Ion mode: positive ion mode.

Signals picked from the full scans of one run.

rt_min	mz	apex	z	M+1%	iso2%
4.05	722.946	2.6e4	-	-	-
4.05	966.899	2.3e4	-	-	-
4.05	591.336	1.8e4	-	-	-
4.05	967.229	1.7e4	-	-	-
4.05	575.353	1.7e4	-	-	-
4.05	723.194	1.7e4	-	-	-
4.05	571.748	1.6e4	-	-	-
4.05	719.915	1.5e4	1	66	53
4.05	724.436	1.5e4	-	-	-
4.05	588.736	1.4e4	-	-	-
4.05	590.336	1.3e4	-	-	-
4.05	592.137	1.3e4	-	-	-
4.05	255.942	1.1e4	-	-	-
4.05	576.129	9.2e3	-	-	-
4.05	729.689	5.8e4	-	-	-
4.05	964.916	3.9e4	3	141	-
4.05	729.431	3.7e4	-	-	-
4.05	591.562	3.7e4	-	-	-
4.05	729.943	3.4e4	-	-	-
4.05	588.136	3.0e4	1	50	-
4.05	588.539	2.7e4	-	-	-
4.05	733.954	2.7e4	-	-	-
4.05	581.765	2.4e4	-	-	-
4.05	575.149	2.3e4	-	-	-
4.05	608.751	2.1e4	-	-	-
4.05	730.921	2.0e4	1	71	-
4.05	592.541	1.9e4	-	-	-
4.05	599.145	1.8e4	-	-	-
4.05	600.141	1.7e4	-	-	-
4.05	730.673	1.7e4	2	89	-
4.05	732.422	1.7e4	-	-	-
4.05	968.215	1.7e4	3	125	-
4.05	732.171	1.6e4	2	84	-
4.05	587.937	1.6e4	-	-	-
4.05	583.732	1.4e4	-	-	-
4.05	734.927	1.1e4	-	-	-
4.05	584.335	9.5e3	-	-	-
4.05	493.121	9.5e3	-	-	-
4.06	740.696	5.7e4	-	-	-
4.06	977.940	5.4e4	3	153	-
4.06	594.581	5.1e4	-	-	-
4.06	591.764	4.9e4	-	-	-
4.06	979.590	4.6e4	3	134	-
4.06	590.770	4.5e4	-	-	-
4.06	740.946	4.2e4	-	-	-
4.06	596.565	4.1e4	-	-	-
4.06	591.965	3.9e4	-	-	-
4.06	596.943	3.5e4	1	49	-
4.06	597.342	3.1e4	-	-	-
4.06	743.182	2.8e4	-	-	-
4.06	741.197	2.4e4	-	-	-
4.06	743.429	2.4e4	-	-	-
4.06	580.559	2.3e4	-	-	-
4.06	608.949	2.1e4	-	-	-
4.06	981.245	2.1e4	3	129	-
4.06	607.369	2.0e4	-	-	-
4.06	595.743	2.0e4	-	-	-
4.06	741.929	1.9e4	-	-	-
4.06	741.678	1.8e4	-	-	-
4.06	982.885	1.8e4	3	141	-
4.06	734.207	1.8e4	-	-	-
4.06	499.636	1.8e4	-	-	-
4.06	597.542	1.7e4	-	-	-
4.06	596.742	1.7e4	-	-	-
4.06	593.742	1.3e4	-	-	-
4.06	592.336	1.2e4	-	-	-
4.06	597.742	1.1e4	-	-	-
4.06	751.702	5.9e4	-	-	-
4.06	599.575	5.2e4	-	-	-
4.06	992.608	5.1e4	3	176	-
4.06	605.371	5.0e4	-	-	-
4.06	994.266	4.7e4	3	148	-
4.06	751.449	4.0e4	2	110	-
4.06	599.779	4.0e4	-	-	-
4.06	600.770	3.7e4	-	-	-
4.06	606.151	3.5e4	-	-	-
4.06	599.375	3.0e4	-	-	-
4.06	996.243	2.8e4	-	-	-
4.06	585.963	2.8e4	-	-	-
4.06	604.571	2.8e4	-	-	-
4.06	616.369	2.5e4	-	-	-
4.06	744.961	2.5e4	-	-	-
4.06	997.894	2.3e4	-	-	-
4.06	601.344	2.2e4	-	-	-
4.06	745.209	2.2e4	-	-	-
4.06	507.976	2.1e4	-	-	-
4.06	605.548	2.1e4	-	-	-
4.06	506.316	2.1e4	-	-	-
4.06	606.348	2.0e4	-	-	-
4.06	998.235	2.0e4	-	-	-
4.06	752.689	1.9e4	2	82	-
4.06	507.310	1.8e4	-	-	-
4.06	496.969	1.4e4	-	-	-
4.06	601.141	1.4e4	-	-	-
4.06	987.600	1.1e4	-	-	-
4.07	614.755	5.1e4	-	-	-
4.07	608.581	5.1e4	-	-	-
4.07	605.960	4.8e4	-	-	-
4.07	514.483	4.3e4	-	-	-
4.07	609.573	3.8e4	-	-	-
